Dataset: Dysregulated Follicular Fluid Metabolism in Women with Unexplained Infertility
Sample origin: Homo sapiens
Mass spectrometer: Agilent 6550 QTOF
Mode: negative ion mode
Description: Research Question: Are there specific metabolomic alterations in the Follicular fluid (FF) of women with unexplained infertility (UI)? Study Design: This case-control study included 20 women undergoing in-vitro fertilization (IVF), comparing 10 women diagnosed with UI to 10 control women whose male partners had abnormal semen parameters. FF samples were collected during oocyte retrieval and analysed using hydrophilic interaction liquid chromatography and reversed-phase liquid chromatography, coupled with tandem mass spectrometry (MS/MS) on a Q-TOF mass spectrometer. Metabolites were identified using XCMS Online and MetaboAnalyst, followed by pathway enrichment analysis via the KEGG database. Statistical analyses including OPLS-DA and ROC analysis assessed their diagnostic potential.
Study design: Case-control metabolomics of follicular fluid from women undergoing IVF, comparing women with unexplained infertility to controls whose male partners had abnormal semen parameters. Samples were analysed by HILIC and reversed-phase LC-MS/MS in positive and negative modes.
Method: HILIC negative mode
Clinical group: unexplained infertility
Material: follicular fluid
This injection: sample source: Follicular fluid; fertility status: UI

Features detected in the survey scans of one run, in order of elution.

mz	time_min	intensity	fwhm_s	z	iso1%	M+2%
276.0476	14.36	1.1e3	20	-	-	-
627.3739	14.36	1.0e3	17	-	-	-
150.0553	14.36	9.6e2	17	-	-	-
103.0024	14.36	9.2e2	63	-	-	-
362.9914	14.36	8.8e2	12	-	-	-
128.0367	14.36	8.7e2	20	-	-	-
217.0310	14.36	7.7e2	23	-	-	-
353.2662	14.36	7.7e2	25	-	-	-
350.0837	14.36	6.5e2	17	-	-	-
101.0238	14.36	6.2e2	34	-	-	-
645.2403	14.36	5.7e2	55	-	-	-
393.0118	14.36	4.8e2	15	-	-	-
151.0132	14.45	1.2e3	21	-	-	-
168.9639	14.45	8.6e2	12	-	-	-
337.8977	14.45	5.2e2	32	-	-	-
249.9729	14.45	5.0e2	23	-	-	-
332.9135	14.48	6.4e2	25	-	-	-
396.8656	14.48	5.1e2	11	-	-	-
157.9411	14.48	3.7e2	14	-	-	-
158.9508	14.50	8.9e2	13	-	-	-
238.9955	14.50	5.5e2	16	-	-	-
278.9910	14.50	5.2e2	20	-	-	-
257.9236	14.51	1.2e3	41	-	-	-
155.8687	14.55	2.9e2	9	-	-	-
142.9728	14.60	5.4e2	21	-	-	-
329.0066	14.60	3.9e2	9	-	-	-
257.8185	14.62	3.9e2	7	-	-	-
153.0185	14.65	5.0e2	6	-	-	-
282.9844	14.65	4.9e2	5	-	-	-
196.0283	14.70	9.2e2	25	-	-	-
318.8859	14.70	3.8e2	22	-	-	-
100.9254	14.72	4.3e2	10	-	-	-
139.0020	14.72	3.6e2	6	-	-	-
176.0442	14.72	3.3e2	15	-	-	-
282.9911	14.73	5.2e2	6	-	-	-
232.9820	14.73	4.4e2	11	-	-	-
254.9891	14.73	3.6e2	6	-	-	-
332.9977	14.75	5.6e2	18	-	-	-
101.0257	14.75	5.0e2	11	-	-	-
260.9965	14.75	3.7e2	12	-	-	-
108.0435	14.77	7.4e2	26	-	-	-
212.9695	14.80	5.9e2	14	-	-	-
158.9366	14.80	5.4e2	8	-	-	-
308.1099	14.82	7.8e2	18	-	-	-
302.9274	14.82	4.3e2	19	-	-	-
158.9881	14.84	6.0e2	25	-	-	-
128.9970	14.84	4.8e2	16	-	-	-
212.9986	14.84	4.7e2	8	-	-	-
180.9913	14.84	3.7e2	11	-	-	-
246.9423	14.84	3.6e2	4	-	-	-
154.0504	14.85	8.3e2	35	-	-	-
250.9924	14.85	4.3e2	8	-	-	-
324.9904	14.85	3.8e2	11	-	-	-
221.8432	14.87	5.9e2	24	-	-	-
191.0003	14.87	4.6e2	9	-	-	-
109.0277	14.87	3.7e2	15	-	-	-
440.8698	14.87	3.7e2	8	-	-	-
275.9356	14.87	3.4e2	12	-	-	-
370.8682	14.87	3.2e2	11	-	-	-
310.9035	14.89	3.7e2	22	-	-	-
130.9912	14.90	3.2e2	7	-	-	-
137.0257	14.90	3.1e2	10	-	-	-
278.9283	14.92	6.3e2	54	-	-	-
151.0148	14.94	3.4e2	10	-	-	-
163.0244	14.95	1.1e3	11	-	-	-
369.0043	14.95	3.5e2	5	-	-	-
195.8077	14.97	9.6e2	9	-	-	-
153.0185	15.01	6.7e2	16	-	-	-
152.9978	15.01	5.7e2	12	-	-	-
264.9847	15.01	5.5e2	6	-	-	-
335.9019	15.01	4.5e2	14	-	-	-
257.8182	15.01	4.2e2	15	-	-	-
214.9990	15.03	7.2e2	9	-	-	-
212.0020	15.03	3.9e2	16	-	-	-
121.0283	15.03	3.3e2	14	-	-	-
238.9184	15.03	3.3e2	14	-	-	-
142.9732	15.04	4.1e2	31	-	-	-
210.9731	15.06	5.7e2	9	-	-	-
266.9932	15.06	5.2e2	21	-	-	-
345.0882	15.06	4.6e2	33	-	-	-
204.9898	15.06	4.4e2	11	-	-	-
230.9875	15.06	4.1e2	18	-	-	-
356.9962	15.09	8.1e2	21	-	-	-
158.9509	15.09	5.6e2	7	-	-	-
232.9861	15.09	5.6e2	18	-	-	-
171.0075	15.09	5.2e2	17	-	-	-
308.1098	15.09	4.8e2	7	-	-	-
343.9950	15.09	4.4e2	12	-	-	-
199.9505	15.09	4.3e2	20	-	-	-
128.0320	15.09	3.9e2	12	-	-	-
200.9477	15.11	7.5e2	13	-	-	-
302.9877	15.11	5.0e2	19	-	-	-
140.9929	15.11	3.4e2	12	-	-	-
212.9688	15.13	5.3e2	12	-	-	-
337.8992	15.13	5.2e2	22	-	-	-
158.9840	15.14	5.4e2	6	-	-	-
179.0530	15.14	4.6e2	19	-	-	-
134.0597	15.16	4.4e2	26	-	-	-
270.9820	15.16	4.4e2	8	-	-	-
304.9927	15.16	4.3e2	8	-	-	-
